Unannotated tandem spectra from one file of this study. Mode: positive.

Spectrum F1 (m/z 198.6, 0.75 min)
abundant (above 25% of base peak)	56.9,62.5,64.4,67.4,68.5,70.4,71.6,154.1
less abundant (5-25%)	52.8,54.8,55.8,59.8,60.7,66.3,75.3,78.4,79.5,83.0,84.0,105.5,108.9,121.9

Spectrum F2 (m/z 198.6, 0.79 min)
abundant (above 25% of base peak)	52.5,53.4,54.4,55.4,56.3,57.4,59.4,60.3,61.3,62.3,63.2,64.0,64.8,65.9,67.9,69.0,70.1,77.0,81.7,82.9,84.1,154.0

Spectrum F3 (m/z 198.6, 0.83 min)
abundant (above 25% of base peak)	53.1,55.0,55.9,57.0,58.1,59.0,60.0,61.9,63.0,64.9,65.9,67.1,68.1,69.9,71.0,72.2,75.1,77.1,81.9,83.9,88.6,154.1

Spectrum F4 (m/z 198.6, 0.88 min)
abundant (above 25% of base peak)	52.5,54.4,55.3,56.3,57.4,58.4,59.5,60.5,63.0,64.1,65.1,66.0,67.0,68.8,70.7,72.7,83.2,87.3,90.0,91.2,136.9,154.1

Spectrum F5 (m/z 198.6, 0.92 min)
abundant (above 25% of base peak)	52.3,53.3,55.5,56.3,57.2,58.1,60.2,61.1,62.1,63.2,64.2,65.1,67.8,68.8,69.9,73.0,74.9,75.8,80.6,95.3,101.2,154.1

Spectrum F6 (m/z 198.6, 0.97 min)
abundant (above 25% of base peak)	50.5,51.6,52.5,54.5,55.6,56.6,57.7,59.6,60.6,61.6,62.6,63.7,67.5,70.7,71.7,72.8,74.1,75.1,86.1,114.0,141.0,154.2

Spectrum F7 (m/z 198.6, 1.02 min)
abundant (above 25% of base peak)	52.3,53.4,54.3,55.3,56.3,57.2,61.7,62.8,63.8,68.7,69.7,71.6,72.7,73.6,74.5,78.5,83.0,86.0,87.1,89.9,94.1,154.1

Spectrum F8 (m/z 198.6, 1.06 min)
abundant (above 25% of base peak)	51.3,52.3,53.1,54.1,55.3,56.4,57.4,60.2,61.1,62.0,63.0,64.8,66.8,68.0,71.8,72.8,73.8,82.3,85.2,94.0,103.0,154.2

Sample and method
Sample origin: Hirudo medicinalis
Acquired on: LTQ FT
Preparation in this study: Nano-DESI sampling of leech ganglia; data-dependent and targeted MS/MS on LTQ FT (ion trap IT or FT detection); standards infused by nanomate.
Study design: Nano-DESI mass spectrometry imaging-free profiling of small metabolites directly from individual leech ganglia neurons and regions. Targeted MS/MS of selected ions was compared with commercial standards to validate identifications.
Material: P cell in ganglion
Method: targeted MS/MS
Title: Leech Ganglia small metabolites nanoDESI-MS/MS and Standards
